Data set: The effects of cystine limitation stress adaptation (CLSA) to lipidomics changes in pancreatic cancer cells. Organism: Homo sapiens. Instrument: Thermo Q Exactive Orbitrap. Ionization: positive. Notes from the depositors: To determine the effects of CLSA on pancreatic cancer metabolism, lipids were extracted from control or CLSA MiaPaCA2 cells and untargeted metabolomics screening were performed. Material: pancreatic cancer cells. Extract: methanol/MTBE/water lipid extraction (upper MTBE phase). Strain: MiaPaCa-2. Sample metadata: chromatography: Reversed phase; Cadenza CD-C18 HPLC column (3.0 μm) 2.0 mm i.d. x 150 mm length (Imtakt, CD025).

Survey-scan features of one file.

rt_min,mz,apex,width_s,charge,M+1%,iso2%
4.82,460.3997,3.4e5,17,-,-,-
4.86,305.2153,4.8e5,17,-,-,-
4.86,504.4258,4.3e5,12,-,-,-
4.86,320.2794,3.5e5,12,-,-,-
4.90,412.3785,2.7e6,35,1,22,-
4.90,370.3316,1.3e6,26,1,30,-
4.90,328.2845,1.3e6,38,1,24,-
4.90,336.3107,9.5e5,15,-,-,-
4.90,384.3471,9.1e5,44,-,-,-
4.90,356.3158,7.4e5,17,-,-,-
4.90,488.4312,7.1e5,20,-,-,-
4.90,566.3171,4.1e5,46,-,-,-
4.90,446.3839,4.0e5,17,-,-,-
4.90,325.2367,4.0e5,13,-,-,-
4.90,248.1856,3.9e5,101,-,-,-
4.90,606.3851,3.7e5,28,-,-,-
4.93,311.2580,3.3e6,38,1,22,-
4.93,411.3581,1.5e6,17,1,36,-
4.93,398.3630,1.2e6,24,-,-,-
4.93,404.3371,7.8e5,22,-,-,-
4.93,286.3105,7.4e5,20,-,-,-
4.93,536.3069,3.7e5,123,-,-,-
4.98,314.1961,5.9e5,107,-,-,-
4.98,289.1840,3.9e5,30,-,-,-
5.02,454.2926,2.4e6,15,1,21,-
5.02,292.2846,1.3e6,15,-,-,-
5.02,379.2840,6.4e5,28,-,-,-
5.02,376.3783,4.7e5,10,-,-,-
5.02,258.2063,4.2e5,47,-,-,-
5.02,292.1391,3.7e5,61,-,-,-
5.02,213.1486,3.6e5,22,-,-,-
5.07,360.3623,5.2e6,20,1,26,-
5.07,365.2363,5.0e5,22,-,-,-
5.07,430.2435,4.0e5,28,-,-,-
5.07,458.2746,3.9e5,31,-,-,-
5.07,193.1435,3.6e5,28,-,-,-
5.11,186.1125,4.1e5,74,-,-,-
5.11,321.2101,4.0e5,24,-,-,-
5.11,518.3687,3.6e5,32,-,-,-
5.11,249.1527,3.6e5,19,-,-,-
5.11,422.3116,3.5e5,55,-,-,-
5.11,190.1074,3.4e5,57,-,-,-
5.11,608.3641,3.4e5,21,-,-,-
5.15,396.3108,3.7e6,28,1,23,-
5.15,346.2950,1.4e6,22,-,-,-
5.15,494.3324,5.1e5,24,-,-,-
5.15,392.3006,4.5e5,38,-,-,-
5.18,480.4047,5.4e5,22,-,-,-
5.18,500.3218,3.7e5,17,-,-,-
5.22,480.3076,2.9e6,16,1,32,-
5.22,488.3583,4.8e5,35,-,-,-
5.22,508.2753,4.8e5,30,-,-,-
5.22,401.2654,3.8e5,22,-,-,-
5.26,374.3265,1.8e6,29,1,21,-
5.26,458.4205,1.4e6,22,1,27,-
5.26,416.3733,9.2e5,24,1,26,-
5.26,328.3207,5.9e5,18,-,-,-
5.26,393.2312,5.1e5,41,-,-,-
5.26,271.2268,4.4e5,33,-,-,-
5.26,516.3169,4.1e5,14,-,-,-
5.26,538.3584,3.6e5,73,-,-,-
5.26,326.2326,3.4e5,11,-,-,-
5.31,255.2317,8.6e5,14,-,-,-
5.31,167.0129,8.1e5,252,-,-,-
5.31,272.2583,8.0e5,14,-,-,-
5.31,314.3052,6.0e5,14,-,-,-
5.31,430.3891,4.9e5,44,-,-,-
5.33,304.2998,5.8e6,9,1,18,-
5.33,332.3311,2.1e6,14,-,-,-
5.33,356.3522,1.5e6,16,1,30,-
5.33,422.3394,5.9e5,20,-,-,-
5.33,307.1945,4.7e5,24,-,-,-
5.33,184.9857,4.5e5,21,-,-,-
5.33,386.3627,3.7e5,18,-,-,-
5.37,436.3420,9.9e5,21,-,-,-
5.37,342.3366,8.5e5,16,-,-,-
5.37,444.4048,5.8e5,33,-,-,-
5.37,141.0910,5.3e5,15,-,-,-
5.37,357.2996,5.0e5,18,-,-,-
5.37,408.3103,3.5e5,15,-,-,-
5.37,610.3796,3.4e5,50,-,-,-
5.41,480.3449,5.8e6,16,1,30,-
5.41,144.1747,4.4e6,32,-,-,-
5.41,182.9852,1.4e6,10,-,-,-
5.41,333.2101,4.2e5,43,-,-,-
5.41,428.3736,4.1e5,20,-,-,-
5.41,171.1573,3.6e5,37,-,-,-
5.45,422.3263,1.9e6,31,1,28,-
5.45,335.2213,8.0e5,19,-,-,-
5.45,345.2465,5.2e5,18,-,-,-
5.45,492.4064,4.7e5,27,-,-,-
5.45,394.2951,3.6e5,14,-,-,-
5.51,306.3002,4.1e5,19,-,-,-
5.51,275.2046,3.5e5,60,-,-,-
5.55,419.3184,1.1e6,36,1,28,-
5.55,520.4396,6.0e5,25,-,-,-
5.55,670.5460,5.1e5,28,-,-,-
5.55,506.4229,4.7e5,30,-,-,-
5.55,319.2309,3.7e5,95,-,-,-
5.58,144.1747,4.4e6,25,-,-,-
5.58,276.2170,9.1e5,386,-,-,-
5.58,506.3605,8.5e5,22,1,34,-
5.58,158.1540,3.6e5,52,-,-,-
5.62,465.3254,4.0e5,62,-,-,-
5.62,442.2801,3.5e5,22,-,-,-
5.66,372.3108,2.6e6,19,1,25,-
5.66,192.1383,6.4e5,97,-,-,-
5.66,331.2309,3.9e5,31,-,-,-
5.66,392.1916,3.7e5,23,-,-,-
5.70,406.3679,1.1e6,14,1,31,-
5.70,344.3160,3.4e5,34,-,-,-
5.74,304.2999,4.5e6,9,-,-,-
5.74,332.3312,2.2e6,12,-,-,-
5.74,332.2794,3.9e5,88,-,-,-
5.78,387.2573,3.8e5,58,-,-,-
5.78,416.2278,3.6e5,25,-,-,-
5.78,283.1539,3.5e5,9,-,-,-
5.78,322.2740,3.4e5,9,-,-,-
5.82,418.3890,4.4e5,19,-,-,-
5.82,206.1387,3.4e5,37,-,-,-
5.86,438.2976,2.8e6,19,1,26,-
5.86,334.2952,5.1e5,14,-,-,-
5.86,373.2779,3.4e5,14,-,-,-
5.89,784.4667,3.6e5,19,-,-,-
5.89,700.3738,3.5e5,17,-,-,-
5.89,426.2336,3.5e5,28,-,-,-
5.89,156.1747,3.4e5,37,-,-,-
5.93,508.3765,2.2e6,19,1,25,-
5.93,376.3421,5.2e5,31,-,-,-
5.93,500.3218,3.7e5,38,-,-,-
5.93,227.2006,3.5e5,30,-,-,-
5.98,460.4359,5.0e5,22,-,-,-
6.01,144.1747,4.5e6,24,-,-,-
6.01,288.2169,2.4e6,450,-,-,-
6.01,330.1911,7.2e5,188,-,-,-
6.01,178.1591,3.8e5,22,-,-,-
6.05,562.3586,5.3e5,109,-,-,-
6.05,258.1700,5.2e5,72,-,-,-
6.05,510.3556,3.9e5,15,-,-,-
6.05,314.2842,3.7e5,9,-,-,-
6.09,330.3002,7.4e5,35,-,-,-
6.09,450.3577,4.1e5,10,-,-,-
6.09,283.1540,4.0e5,25,-,-,-
6.13,332.3311,4.6e6,14,-,-,-
6.13,309.3263,1.9e6,19,1,25,-
6.13,488.3586,1.1e6,10,-,-,-
6.13,540.4024,8.7e5,19,-,-,-
6.13,444.3320,7.8e5,19,-,-,-
6.13,184.9856,6.1e5,19,-,-,-
6.13,372.3471,3.9e5,35,-,-,-
6.13,546.3645,3.6e5,21,-,-,-
6.17,440.3136,4.8e6,19,1,27,8
6.17,256.2634,2.6e6,19,1,18,-
6.17,357.3837,8.5e5,17,-,-,-
6.17,155.1066,5.4e5,53,-,-,-
6.17,439.2825,5.4e5,12,-,-,-
6.17,262.2012,3.5e5,92,-,-,-
6.22,343.3681,3.9e5,14,-,-,-
6.22,548.3067,3.7e5,94,-,-,-
6.25,300.2896,8.2e5,19,-,-,-
6.25,474.2699,4.3e5,41,-,-,-
6.25,414.3941,4.3e5,49,-,-,-
6.25,195.1380,3.7e5,65,-,-,-
6.25,474.3427,3.5e5,31,-,-,-
6.33,466.3283,8.7e5,16,-,-,-
6.33,307.3108,3.8e5,9,-,-,-
6.37,493.3766,1.1e6,19,-,-,-
6.37,476.2859,9.2e5,386,-,-,-
6.40,430.2801,9.0e5,372,-,-,-
6.40,578.3898,5.0e5,35,-,-,-
6.40,610.3796,4.5e5,49,-,-,-
6.40,418.3166,3.9e5,30,-,-,-
6.40,461.3302,3.5e5,68,-,-,-
6.44,282.2216,3.6e6,16,1,22,-
6.44,506.2964,6.4e5,51,-,-,-
6.44,294.1913,5.7e5,52,-,-,-
6.44,394.2801,4.9e5,41,-,-,-
6.44,568.3329,4.4e5,23,-,-,-
6.44,453.2525,4.1e5,74,-,-,-
6.44,257.1383,3.8e5,21,-,-,-
6.44,510.3276,3.5e5,30,-,-,-
6.49,398.3266,1.1e6,19,-,-,-
6.49,182.9853,1.1e6,18,-,-,-
6.49,339.1414,1.0e6,23,-,-,-
6.49,324.2017,7.0e5,51,-,-,-
6.49,478.2649,6.2e5,25,-,-,-
6.49,493.3204,5.8e5,34,-,-,-
6.49,538.3586,5.8e5,37,-,-,-
6.49,452.2856,5.7e5,58,-,-,-
6.49,337.2051,5.6e5,23,-,-,-
6.49,269.0994,5.3e5,30,-,-,-
6.49,329.1572,4.4e5,18,-,-,-
6.49,438.2335,4.3e5,28,-,-,-
6.49,466.3012,4.2e5,37,-,-,-
6.49,292.2636,3.9e5,12,-,-,-
6.49,381.2313,3.9e5,23,-,-,-
6.49,606.3848,3.8e5,41,-,-,-
6.49,427.3892,3.8e5,13,-,-,-
6.49,292.1391,3.5e5,12,-,-,-
6.49,562.3223,3.4e5,19,-,-,-
6.55,440.4099,3.3e6,16,1,29,-
6.55,392.2280,2.6e6,280,-,-,-
6.55,436.2543,2.0e6,476,1,21,-
6.55,494.2964,1.1e6,397,-,-,-
6.55,320.1704,9.9e5,142,-,-,-
6.55,396.2227,8.6e5,28,-,-,-
6.55,413.1782,8.4e5,18,-,-,-
6.55,280.1754,8.0e5,133,-,-,-
6.55,306.1547,6.6e5,135,-,-,-
6.55,420.2229,6.2e5,20,-,-,-
6.55,357.1519,5.9e5,14,-,-,-
6.55,522.2914,5.7e5,21,-,-,-
6.55,338.1809,5.4e5,68,-,-,-
6.55,520.3120,5.1e5,130,-,-,-
6.55,450.2335,4.9e5,28,-,-,-
6.55,441.2097,4.6e5,19,-,-,-
6.55,229.1435,4.4e5,49,-,-,-
6.55,355.1153,4.4e5,23,-,-,-
6.55,424.2177,4.0e5,25,-,-,-
6.55,269.1380,3.6e5,40,-,-,-
6.55,407.2472,3.5e5,44,-,-,-
6.55,271.1153,3.5e5,25,-,-,-
6.55,444.2593,3.4e5,64,-,-,-
6.59,326.3053,1.6e6,21,1,21,-
6.59,266.1598,1.2e6,470,-,-,-
6.59,292.1755,1.2e6,29,-,-,-
6.59,283.1153,1.0e6,18,-,-,-
6.59,295.1152,9.9e5,18,-,-,-
6.59,352.1966,9.7e5,29,-,-,-
6.59,492.2805,8.5e5,88,-,-,-
6.59,410.2387,8.4e5,28,-,-,-
6.59,482.2598,8.4e5,28,-,-,-
6.59,341.1570,7.3e5,23,-,-,-
6.59,327.1413,6.8e5,23,-,-,-
6.59,348.2868,6.7e5,12,-,-,-
6.59,397.1836,6.5e5,16,-,-,-
6.59,454.2652,6.3e5,23,-,-,-
6.59,464.2492,6.1e5,21,-,-,-
6.59,353.1569,5.9e5,14,-,-,-
6.59,297.1310,5.9e5,14,-,-,-
6.59,385.1834,5.7e5,18,-,-,-
6.59,167.1067,5.4e5,46,-,-,-
6.59,308.1703,5.2e5,49,-,-,-
6.59,369.1520,5.1e5,14,-,-,-
6.59,406.2072,5.1e5,72,-,-,-
6.59,524.3066,4.9e5,24,-,-,-
6.59,409.2263,4.9e5,28,-,-,-
6.59,401.1784,4.9e5,16,-,-,-
6.59,282.2792,4.8e5,18,-,-,-
6.59,426.2331,4.6e5,20,-,-,-
6.59,179.1067,4.3e5,28,-,-,-
6.59,225.1122,4.2e5,44,-,-,-
6.59,540.3014,4.1e5,13,-,-,-
6.59,349.2051,4.1e5,18,-,-,-
6.59,578.3535,3.9e5,24,-,-,-
6.59,362.1808,3.8e5,20,-,-,-
6.59,594.3480,3.8e5,24,-,-,-
6.59,201.1121,3.7e5,14,-,-,-
6.59,323.1465,3.6e5,18,-,-,-
6.59,243.1227,3.6e5,43,-,-,-
6.59,415.1942,3.5e5,20,-,-,-
6.64,262.1649,2.1e6,493,-,-,-
6.64,450.2700,1.4e6,306,-,-,-
6.64,335.1895,1.3e6,265,-,-,-
6.64,394.2438,1.0e6,73,-,-,-
6.64,466.2650,1.0e6,46,-,-,-
6.64,360.2017,9.6e5,269,-,-,-
6.64,432.2595,9.5e5,462,-,-,-
6.64,336.2380,9.3e5,358,-,-,-
6.64,319.1946,8.0e5,439,-,-,-
6.64,438.2701,7.6e5,39,-,-,-
6.64,218.1388,6.9e5,212,-,-,-
6.64,566.3538,6.9e5,41,-,-,-
6.64,526.2861,6.0e5,28,-,-,-
6.64,366.2124,5.6e5,24,-,-,-
6.64,338.2172,5.0e5,43,-,-,-
6.64,566.3172,4.7e5,30,-,-,-
6.64,291.1632,4.6e5,59,-,-,-
6.64,375.2125,4.5e5,30,-,-,-
6.64,362.2900,4.5e5,32,-,-,-
6.64,504.2804,4.4e5,24,-,-,-
6.64,383.1677,4.0e5,30,-,-,-
6.64,427.4259,3.8e5,21,-,-,-
6.67,376.2330,3.5e6,473,-,-,-
6.67,320.2067,2.0e6,481,-,-,-
6.67,418.2436,1.1e6,484,-,-,-
6.67,308.2067,1.1e6,287,-,-,-
6.67,550.3588,7.6e5,107,-,-,-
6.67,480.2804,6.2e5,30,-,-,-
6.67,347.2623,5.5e5,128,-,-,-
6.67,537.3464,5.3e5,30,-,-,-
6.67,400.2328,4.9e5,37,-,-,-
6.67,465.3252,4.8e5,23,-,-,-
6.67,538.3221,4.7e5,25,-,-,-
6.67,496.3119,4.1e5,30,-,-,-
6.67,424.2906,3.7e5,30,-,-,-
6.67,518.2960,3.4e5,45,-,-,-
6.67,299.1488,3.4e5,34,-,-,-
6.67,648.3950,3.4e5,18,-,-,-
6.70,304.2998,3.5e6,13,-,-,-
6.70,550.3225,5.3e5,74,-,-,-
6.70,564.3380,4.9e5,41,-,-,-
6.70,432.2230,3.8e5,25,-,-,-
6.70,520.2755,3.6e5,38,-,-,-
6.70,433.3349,3.6e5,21,-,-,-
6.75,495.3005,5.2e5,9,-,-,-
6.75,255.1225,4.4e5,18,-,-,-
6.75,180.1383,4.1e5,60,-,-,-
6.79,312.3624,2.1e6,22,1,25,-
6.83,376.2694,2.3e6,450,-,-,-
6.83,256.2634,7.3e5,17,-,-,-
6.83,197.2013,3.8e5,119,-,-,-
6.86,303.2360,4.1e5,23,-,-,-
6.94,144.1747,4.3e6,17,-,-,-
6.97,241.1435,3.5e5,55,-,-,-
6.97,288.2534,3.5e5,19,-,-,-
7.00,406.3165,4.0e5,11,-,-,-
7.04,311.2581,5.3e5,17,-,-,-
7.04,170.0893,4.0e5,57,-,-,-
7.04,349.2050,3.6e5,11,-,-,-
7.08,289.1840,3.6e5,11,-,-,-
7.12,428.3736,8.0e5,22,-,-,-
7.12,181.1224,5.0e5,181,-,-,-
7.12,373.2781,3.6e5,44,-,-,-
7.15,272.2220,7.3e5,55,-,-,-
7.15,300.2170,6.5e5,196,-,-,-
7.15,458.2750,4.1e5,18,-,-,-
7.15,336.2533,3.6e5,13,-,-,-
7.18,369.3841,6.2e5,20,-,-,-
7.18,379.2522,6.1e5,125,-,-,-
7.18,256.1543,6.0e5,55,-,-,-
7.18,344.2796,4.5e5,49,-,-,-
7.18,340.2484,3.8e5,20,-,-,-
7.22,282.2792,8.9e5,23,-,-,-
7.22,248.1857,3.8e5,42,-,-,-
7.26,258.1337,3.6e5,47,-,-,-
7.26,317.2516,3.4e5,25,-,-,-
7.30,144.1748,4.7e6,57,-,-,-
7.30,158.1904,3.0e6,87,-,-,-
7.30,328.2118,7.2e5,252,-,-,-
7.30,434.3116,7.0e5,49,-,-,-
7.34,276.1806,9.1e5,474,-,-,-
7.34,270.2792,4.3e5,23,-,-,-
7.34,231.1229,3.4e5,17,-,-,-
7.39,364.2694,1.1e6,288,-,-,-
7.39,182.9853,1.1e6,21,-,-,-
7.39,302.1599,8.1e5,335,-,-,-
7.39,244.2272,5.7e5,196,-,-,-
7.39,500.3220,3.9e5,10,-,-,-
7.42,360.2380,3.0e6,450,-,-,-
7.42,378.2486,2.5e6,389,-,-,-
7.42,344.2432,2.2e6,360,-,-,-
7.42,447.3149,1.1e6,242,-,-,-
7.42,532.3486,7.5e5,25,-,-,-
7.42,380.2644,6.9e5,129,-,-,-
7.42,337.2051,4.0e5,18,-,-,-
7.42,382.2438,3.7e5,12,-,-,-
7.46,506.3330,1.1e6,381,-,-,-
7.46,424.3423,7.0e5,20,-,-,-
7.46,284.2949,4.6e5,17,-,-,-
7.46,319.2311,3.5e5,31,-,-,-
7.50,422.2752,1.6e6,397,-,-,-
7.50,377.2368,6.9e5,246,-,-,-
7.50,327.1416,6.2e5,13,-,-,-
7.50,339.1415,5.4e5,31,-,-,-
7.50,234.1701,4.0e5,33,-,-,-
7.50,199.1807,3.7e5,16,-,-,-
7.50,442.2800,3.6e5,61,-,-,-
7.53,322.2224,1.1e6,360,-,-,-
7.53,294.1919,5.6e5,17,-,-,-
7.53,532.3123,4.2e5,12,-,-,-
7.56,378.2853,4.2e5,38,-,-,-
7.56,472.2909,3.8e5,14,-,-,-
7.59,246.1700,1.3e6,486,-,-,-
7.59,290.2327,5.7e5,152,-,-,-
7.59,430.3894,5.1e5,22,-,-,-
7.59,394.2074,5.0e5,32,-,-,-
7.59,452.3946,3.6e5,10,-,-,-
7.63,436.3552,2.9e6,22,1,27,-
7.63,333.2466,4.5e5,84,-,-,-
7.63,622.3797,3.6e5,28,-,-,-
7.66,314.1962,8.1e5,137,-,-,-
7.66,227.1279,7.2e5,146,-,-,-
7.66,306.2276,7.1e5,83,-,-,-
7.66,435.2787,6.6e5,251,-,-,-
7.66,534.3640,6.4e5,105,-,-,-
7.66,318.2640,5.0e5,108,-,-,-
7.66,321.2102,4.8e5,19,-,-,-
7.66,166.1228,4.7e5,53,-,-,-
7.66,548.3069,3.9e5,29,-,-,-
7.71,464.3227,1.8e6,268,-,-,-
7.71,460.3271,1.2e6,243,-,-,-
7.71,518.3328,9.0e5,259,-,-,-
7.71,379.2818,4.9e5,18,-,-,-
7.71,552.3381,4.8e5,90,-,-,-
7.71,235.1693,3.7e5,56,-,-,-
7.71,492.4052,3.5e5,36,-,-,-
7.71,590.3901,3.4e5,40,-,-,-
7.74,364.2329,2.6e6,481,-,-,-
7.74,420.2960,2.1e6,434,-,-,-
